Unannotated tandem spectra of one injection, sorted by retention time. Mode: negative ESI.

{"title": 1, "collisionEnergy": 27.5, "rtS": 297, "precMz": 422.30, "ms2": [[123.86, 45], [150.95, 5], [203.05, 27], [232.05, 25], [256.06, 32], [257.01, 5], [314.27, 4], [316.08, 100], [317.15, 14], [392.21, 4], [404.34, 3], [406.11, 6]]}

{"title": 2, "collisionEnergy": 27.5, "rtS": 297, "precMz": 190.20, "ms2": [[131.11, 1], [145.02, 1], [145.95, 1], [146.98, 1], [147.96, 1], [160.97, 1], [163.07, 1], [170.06, 1], [171.11, 3], [172.97, 1], [190.22, 100]]}

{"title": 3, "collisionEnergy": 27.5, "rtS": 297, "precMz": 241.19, "ms2": [[113.05, 24], [127.02, 100], [129.08, 11], [143.00, 6], [167.23, 3], [177.11, 6], [178.83, 7], [184.18, 30], [185.18, 8], [195.32, 4], [196.20, 8], [197.13, 14], [212.55, 3], [223.14, 47], [224.11, 13], [225.12, 7], [241.32, 6]]}

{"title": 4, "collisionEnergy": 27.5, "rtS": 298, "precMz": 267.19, "ms2": [[85.00, 4], [155.42, 4], [157.01, 58], [167.06, 11], [169.21, 11], [179.16, 54], [180.12, 5], [181.28, 11], [195.17, 9], [204.82, 23], [206.22, 4], [209.29, 6], [221.17, 5], [222.22, 17], [223.22, 72], [224.30, 5], [234.30, 7], [239.08, 4], [247.11, 5], [248.10, 15], [249.11, 100], [250.16, 12]]}

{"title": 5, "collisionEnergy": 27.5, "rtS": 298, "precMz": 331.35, "ms2": [[313.23, 100], [314.27, 25], [331.40, 5]]}

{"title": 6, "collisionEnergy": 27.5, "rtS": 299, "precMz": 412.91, "ms2": [[368.97, 100]]}

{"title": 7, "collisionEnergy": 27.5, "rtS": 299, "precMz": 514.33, "ms2": [[335.26, 1], [337.12, 1], [351.40, 2], [353.23, 8], [354.27, 2], [369.34, 1], [370.27, 1], [371.41, 5], [412.17, 2], [414.50, 1], [430.31, 1], [433.45, 1], [450.39, 1], [469.20, 1], [470.18, 1], [475.27, 1], [482.56, 1], [495.27, 1], [496.26, 6], [497.42, 3], [512.34, 1], [514.31, 100]]}

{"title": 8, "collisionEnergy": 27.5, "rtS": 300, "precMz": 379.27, "ms2": [[119.05, 13], [142.54, 34], [235.15, 9], [293.37, 16], [304.29, 17], [307.51, 22], [332.49, 30], [334.30, 38], [335.25, 13], [341.94, 16], [345.38, 13], [348.14, 30], [360.03, 28], [361.39, 100]]}

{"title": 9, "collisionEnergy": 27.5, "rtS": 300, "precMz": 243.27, "ms2": [[97.06, 4], [99.00, 8], [127.00, 15], [158.16, 6], [197.11, 100], [198.13, 15], [207.06, 15], [223.17, 19], [224.13, 34], [225.15, 24], [243.14, 6]]}

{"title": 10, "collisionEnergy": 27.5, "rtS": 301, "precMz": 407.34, "ms2": [[251.22, 6], [289.23, 11], [325.38, 8], [327.25, 14], [341.38, 4], [343.31, 73], [344.43, 26], [345.27, 100], [346.36, 21], [353.23, 15], [354.40, 4], [371.23, 11], [389.34, 6]]}

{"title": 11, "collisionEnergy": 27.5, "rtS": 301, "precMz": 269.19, "ms2": [[169.13, 39], [171.01, 6], [197.21, 14], [223.19, 6], [251.15, 100], [252.30, 9]]}

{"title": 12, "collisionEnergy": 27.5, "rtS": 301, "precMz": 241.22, "ms2": [[82.92, 14], [139.05, 5], [141.03, 21], [157.11, 25], [197.20, 19], [223.13, 100], [224.04, 21], [224.97, 9]]}

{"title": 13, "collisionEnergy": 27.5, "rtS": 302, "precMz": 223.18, "ms2": [[96.04, 15], [98.06, 3], [124.09, 10], [141.12, 100], [195.18, 5], [205.15, 6], [223.00, 5]]}

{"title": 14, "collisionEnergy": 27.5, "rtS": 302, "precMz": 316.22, "ms2": [[227.03, 47], [228.11, 7], [271.39, 20], [272.18, 100], [273.07, 14], [297.29, 11]]}

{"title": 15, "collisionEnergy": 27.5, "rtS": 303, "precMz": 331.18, "ms2": [[313.32, 100], [314.35, 23], [331.36, 4]]}

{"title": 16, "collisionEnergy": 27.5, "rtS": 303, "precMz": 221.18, "ms2": [[123.14, 6], [177.12, 100], [203.10, 9]]}

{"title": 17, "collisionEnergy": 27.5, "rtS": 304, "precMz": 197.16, "ms2": [[83.01, 2], [151.89, 1], [153.12, 3], [154.04, 1], [165.05, 5], [179.23, 27], [180.17, 1], [181.14, 2], [197.15, 100]]}

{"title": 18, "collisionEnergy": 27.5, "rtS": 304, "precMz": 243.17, "ms2": [[84.89, 3], [141.01, 14], [197.12, 100], [198.15, 9], [199.12, 5], [206.99, 7], [212.93, 4], [223.12, 9], [225.16, 14]]}

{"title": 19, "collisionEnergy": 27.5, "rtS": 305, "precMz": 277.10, "ms2": [[205.16, 59], [233.05, 100]]}

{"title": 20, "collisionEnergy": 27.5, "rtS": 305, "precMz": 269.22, "ms2": [[127.05, 15], [139.02, 32], [140.96, 31], [155.03, 14], [157.03, 36], [197.18, 4], [221.20, 4], [223.15, 6], [225.19, 100], [226.23, 18], [250.24, 6], [251.22, 83], [252.17, 11], [269.18, 6]]}

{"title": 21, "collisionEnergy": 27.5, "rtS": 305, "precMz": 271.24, "ms2": [[181.12, 4], [183.13, 6], [209.23, 6], [211.13, 22], [225.15, 64], [226.23, 20], [252.37, 18], [253.20, 100], [254.22, 17], [269.22, 7], [270.97, 5]]}

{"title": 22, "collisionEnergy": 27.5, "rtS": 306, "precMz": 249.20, "ms2": [[205.11, 100], [206.09, 13]]}

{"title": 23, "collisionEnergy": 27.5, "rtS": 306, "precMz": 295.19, "ms2": [[183.18, 4], [185.09, 75], [186.09, 4], [188.99, 5], [237.17, 4], [251.16, 6], [276.45, 7], [277.17, 100], [278.26, 9]]}

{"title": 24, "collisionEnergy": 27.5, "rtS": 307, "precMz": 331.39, "ms2": [[313.27, 100], [314.26, 15], [331.24, 3]]}

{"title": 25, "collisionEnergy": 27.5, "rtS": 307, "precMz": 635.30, "ms2": [[227.10, 3], [253.28, 6], [307.03, 9], [381.08, 5], [407.21, 100], [408.33, 15], [463.26, 9], [481.33, 24], [482.23, 4], [543.22, 15]]}

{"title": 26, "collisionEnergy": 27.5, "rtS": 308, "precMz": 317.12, "ms2": [[273.02, 100]]}

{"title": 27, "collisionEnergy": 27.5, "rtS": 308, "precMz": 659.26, "ms2": [[245.06, 22], [253.25, 4], [307.12, 8], [329.03, 23], [330.10, 4], [381.03, 4], [431.22, 100], [432.28, 17], [481.29, 43], [482.25, 28], [487.29, 8], [505.30, 28], [506.42, 7], [565.26, 19], [566.24, 12], [567.27, 14]]}

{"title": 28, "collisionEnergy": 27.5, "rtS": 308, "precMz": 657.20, "ms2": [[245.02, 34], [253.29, 11], [329.00, 46], [403.12, 7], [481.30, 100], [482.26, 19], [565.21, 46], [566.24, 9]]}

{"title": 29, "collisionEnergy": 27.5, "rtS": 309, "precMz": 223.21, "ms2": [[178.10, 8], [179.19, 7], [205.07, 100], [223.23, 30]]}

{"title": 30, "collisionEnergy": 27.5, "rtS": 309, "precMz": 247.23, "ms2": [[149.10, 10], [203.16, 100], [229.20, 3]]}

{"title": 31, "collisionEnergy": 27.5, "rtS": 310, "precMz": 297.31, "ms2": [[169.05, 14], [179.16, 7], [181.24, 4], [183.11, 8], [185.16, 11], [197.11, 43], [198.07, 5], [209.01, 7], [223.18, 4], [237.16, 9], [251.25, 16], [252.20, 4], [253.14, 4], [278.41, 9], [279.27, 100], [280.26, 15], [295.18, 5]]}

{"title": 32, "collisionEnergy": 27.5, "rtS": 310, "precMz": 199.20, "ms2": [[199.15, 100]]}

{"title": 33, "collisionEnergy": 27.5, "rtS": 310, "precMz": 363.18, "ms2": [[151.09, 3], [155.16, 11], [191.18, 5], [207.50, 8], [258.17, 8], [267.10, 11], [295.31, 3], [302.46, 8], [303.22, 7], [305.20, 4], [316.70, 7], [317.43, 15], [319.14, 100], [324.32, 4], [327.40, 4], [329.16, 15], [333.45, 3], [335.99, 5], [342.13, 9], [345.39, 36], [346.45, 3], [349.11, 11]]}

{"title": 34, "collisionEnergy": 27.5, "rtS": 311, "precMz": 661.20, "ms2": [[244.93, 9], [306.96, 5], [433.27, 100], [434.28, 17], [489.26, 10], [507.27, 27], [508.30, 6], [569.23, 12]]}

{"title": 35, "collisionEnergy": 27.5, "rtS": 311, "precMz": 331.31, "ms2": [[279.31, 6], [313.25, 100], [314.29, 22], [331.23, 5]]}

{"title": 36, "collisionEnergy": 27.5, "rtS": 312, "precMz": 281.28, "ms2": [[97.08, 4], [148.79, 4], [163.07, 41], [179.25, 7], [189.36, 3], [193.25, 4], [206.81, 67], [219.11, 8], [220.03, 4], [235.08, 6], [236.99, 66], [238.18, 11], [244.00, 3], [247.08, 21], [248.17, 7], [249.35, 5], [251.06, 5], [262.56, 14], [263.30, 100], [264.20, 33], [265.01, 7], [281.36, 60]]}

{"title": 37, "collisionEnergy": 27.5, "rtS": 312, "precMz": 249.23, "ms2": [[151.14, 5], [204.30, 9], [205.15, 100], [231.22, 14]]}

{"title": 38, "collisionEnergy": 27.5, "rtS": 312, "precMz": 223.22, "ms2": [[152.01, 5], [165.38, 3], [166.01, 19], [167.10, 10], [179.14, 17], [191.04, 5], [191.94, 4], [195.28, 6], [205.05, 100], [208.11, 23], [223.23, 18]]}

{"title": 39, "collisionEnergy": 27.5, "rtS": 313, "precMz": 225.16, "ms2": [[207.21, 5], [208.02, 3], [225.10, 100]]}

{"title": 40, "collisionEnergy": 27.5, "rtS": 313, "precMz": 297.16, "ms2": [[155.19, 5], [169.93, 3], [182.91, 100], [183.97, 15], [196.97, 3], [197.95, 5], [212.00, 4], [225.99, 4], [233.23, 4], [253.29, 14], [279.25, 6], [297.22, 18]]}

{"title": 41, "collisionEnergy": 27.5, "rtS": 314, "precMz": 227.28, "ms2": [[206.23, 3], [208.13, 99], [209.14, 9], [212.08, 4], [227.18, 100]]}

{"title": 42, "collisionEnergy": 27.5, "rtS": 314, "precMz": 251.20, "ms2": [[152.12, 4], [205.14, 9], [206.11, 100], [207.21, 6], [232.02, 11], [248.21, 6]]}

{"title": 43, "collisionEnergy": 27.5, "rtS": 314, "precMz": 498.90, "ms2": [[225.16, 46], [249.08, 76], [250.30, 25], [301.23, 9], [323.23, 13], [327.35, 12], [345.05, 11], [368.28, 9], [425.50, 100], [426.37, 15], [436.41, 16], [439.58, 20], [441.26, 15], [442.16, 11], [454.36, 36], [455.46, 13], [466.37, 23], [479.38, 17], [480.17, 22], [481.24, 43], [485.10, 11], [499.19, 16]]}

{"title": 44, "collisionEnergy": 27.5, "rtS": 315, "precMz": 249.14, "ms2": [[151.01, 6], [205.08, 100], [231.15, 9]]}

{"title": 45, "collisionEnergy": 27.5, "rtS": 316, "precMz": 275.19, "ms2": [[177.11, 14], [231.21, 100], [257.30, 4]]}

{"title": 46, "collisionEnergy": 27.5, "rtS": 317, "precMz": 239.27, "ms2": [[125.16, 1], [195.03, 1], [221.19, 15], [222.23, 3], [239.19, 100]]}

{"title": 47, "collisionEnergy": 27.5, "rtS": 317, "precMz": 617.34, "ms2": [[222.97, 6], [241.02, 41], [257.32, 24], [258.30, 4], [301.23, 94], [302.23, 16], [315.03, 79], [316.11, 6], [333.21, 4], [437.19, 100], [438.26, 16]]}

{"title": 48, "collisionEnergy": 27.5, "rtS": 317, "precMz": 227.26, "ms2": [[183.07, 1], [209.21, 4], [210.59, 1], [227.17, 100]]}

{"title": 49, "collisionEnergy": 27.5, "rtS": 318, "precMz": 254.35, "ms2": [[135.82, 2], [146.00, 2], [233.50, 8], [234.46, 50], [235.42, 11], [238.20, 7], [254.51, 100]]}

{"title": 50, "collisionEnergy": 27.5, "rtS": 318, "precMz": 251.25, "ms2": [[207.27, 4], [233.17, 100], [234.21, 15], [251.21, 10]]}

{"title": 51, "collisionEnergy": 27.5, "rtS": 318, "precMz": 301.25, "ms2": [[257.23, 100]]}

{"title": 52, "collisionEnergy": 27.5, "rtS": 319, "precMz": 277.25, "ms2": [[179.16, 5], [233.21, 100], [234.16, 5], [259.25, 28], [260.26, 3]]}

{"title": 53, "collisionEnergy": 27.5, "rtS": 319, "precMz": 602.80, "ms2": [[203.07, 3], [257.26, 31], [258.26, 6], [277.21, 91], [278.28, 16], [301.15, 100], [302.19, 18]]}

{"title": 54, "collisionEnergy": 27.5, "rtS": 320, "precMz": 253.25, "ms2": [[97.09, 1], [235.23, 7], [253.26, 100]]}

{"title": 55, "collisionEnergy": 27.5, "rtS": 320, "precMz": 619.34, "ms2": [[223.03, 4], [240.94, 35], [259.18, 8], [303.19, 100], [304.32, 18], [315.07, 45], [316.12, 5], [333.09, 3], [439.20, 68], [440.14, 11]]}

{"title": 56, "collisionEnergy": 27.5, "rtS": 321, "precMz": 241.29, "ms2": [[223.20, 14], [224.43, 2], [241.21, 100]]}

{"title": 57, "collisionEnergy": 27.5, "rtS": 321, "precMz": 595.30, "ms2": [[223.01, 3], [240.96, 44], [279.22, 100], [280.27, 13], [314.96, 51], [315.97, 4], [415.25, 75], [416.26, 12]]}

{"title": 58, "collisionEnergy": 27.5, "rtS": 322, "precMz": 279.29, "ms2": [[259.21, 4], [261.23, 100], [262.21, 15]]}

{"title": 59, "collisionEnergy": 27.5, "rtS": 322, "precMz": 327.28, "ms2": [[191.20, 9], [283.21, 100]]}

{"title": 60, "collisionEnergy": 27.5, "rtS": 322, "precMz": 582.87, "ms2": [[279.19, 100], [280.36, 8]]}

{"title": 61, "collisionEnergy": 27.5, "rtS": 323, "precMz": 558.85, "ms2": [[325.48, 3], [427.40, 100], [428.50, 5]]}

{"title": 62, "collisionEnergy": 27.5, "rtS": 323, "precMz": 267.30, "ms2": [[80.96, 3], [123.03, 2], [149.08, 2], [235.06, 2], [249.26, 51], [250.33, 17], [267.20, 100]]}

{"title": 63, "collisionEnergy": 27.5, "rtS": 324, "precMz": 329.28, "ms2": [[231.18, 8], [285.27, 100], [311.24, 5]]}

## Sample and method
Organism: Rattus norvegicus
Acquired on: Thermo Q Exactive Orbitrap
Preparation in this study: Brain hemisphere flash frozen in liquid nitrogen; reversed phase ACE Excel 2 C18-PFP column (100 x 2.1 mm, 2 um); Thermo Q Exactive Orbitrap, positive and negative modes.
Study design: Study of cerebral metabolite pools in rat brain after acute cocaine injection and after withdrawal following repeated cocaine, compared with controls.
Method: negative mode, reversed phase C18-PFP
Material: brain tissue
Sample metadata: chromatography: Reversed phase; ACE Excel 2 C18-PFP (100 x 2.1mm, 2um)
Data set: Cocaine administration and withdrawal
Repository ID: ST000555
